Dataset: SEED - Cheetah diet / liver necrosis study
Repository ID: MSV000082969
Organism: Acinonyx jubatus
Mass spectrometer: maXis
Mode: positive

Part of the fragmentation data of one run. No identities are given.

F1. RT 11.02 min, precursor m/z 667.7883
(667.787, 100)
(311.292, 20)
(355.073, 7)
(284.817, 7)
(309.279, 7)
(190.899, 6)
(295.150, 5)

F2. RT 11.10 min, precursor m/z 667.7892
(667.788, 100)
(311.295, 11)
(438.291, 3)
(284.820, 3)
(309.277, 2)
(380.238, 2)
(312.295, 2)
(190.901, 2)
(496.332, 2)

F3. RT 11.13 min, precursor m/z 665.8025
(311.291, 100)
(663.432, 35)
(505.334, 20)
(312.300, 19)
(190.901, 18)

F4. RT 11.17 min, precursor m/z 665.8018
(311.293, 100)
(389.258, 38)
(165.928, 34)
(371.165, 30)
(312.298, 26)
(118.095, 26)

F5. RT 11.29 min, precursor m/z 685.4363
(685.436, 100)
(685.207, 1)

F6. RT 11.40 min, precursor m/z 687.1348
(687.137, 100)
(685.435, 41)
(409.771, 2)
(190.905, 1)
(389.250, 1)
(448.305, 1)
(447.294, 1)
(158.969, 1)
(226.952, 1)

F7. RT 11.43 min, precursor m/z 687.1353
(687.136, 100)
(685.436, 32)
(496.324, 1)
(225.046, 1)
(353.266, 1)

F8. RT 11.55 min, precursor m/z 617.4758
(559.520, 100)
(560.518, 49)
(540.004, 15)
(561.525, 14)
(615.580, 10)
(558.016, 4)
(455.990, 4)
(413.971, 4)
(615.446, 3)
(393.972, 3)

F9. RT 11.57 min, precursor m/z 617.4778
(559.517, 100)
(560.518, 36)
(615.581, 17)
(540.007, 9)
(561.529, 8)
(477.990, 4)
(558.022, 4)
(393.971, 4)
(455.992, 3)
(475.990, 3)

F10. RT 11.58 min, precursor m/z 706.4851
(706.481, 100)
(560.520, 11)
(305.141, 6)
(559.507, 6)

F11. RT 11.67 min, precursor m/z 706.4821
(706.481, 100)
(679.459, 2)
(554.363, 1)

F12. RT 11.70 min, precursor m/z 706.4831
(706.482, 100)
(458.801, 2)
(389.245, 1)
(496.318, 1)
(161.016, 1)

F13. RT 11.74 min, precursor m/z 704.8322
(285.007, 100)

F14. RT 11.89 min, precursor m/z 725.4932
(725.497, 100)
(685.429, 27)
(226.951, 12)
(686.431, 10)
(687.442, 8)
(158.966, 7)
(706.486, 7)
(706.830, 7)

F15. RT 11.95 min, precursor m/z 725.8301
(725.830, 100)
(685.438, 19)
(216.923, 8)
(686.449, 6)
(90.976, 6)
(226.950, 6)
(438.293, 5)

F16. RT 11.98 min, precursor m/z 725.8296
(725.832, 100)
(685.439, 5)
(525.356, 4)
(216.920, 3)
(686.438, 3)
(380.740, 2)
(230.985, 2)
(687.452, 2)

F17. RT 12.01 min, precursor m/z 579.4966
(579.493, 100)
(576.421, 10)
(158.967, 5)

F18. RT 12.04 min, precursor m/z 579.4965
(579.496, 100)
(216.917, 11)
(184.891, 10)
(576.424, 7)
(134.999, 6)
(158.953, 6)
(218.918, 6)
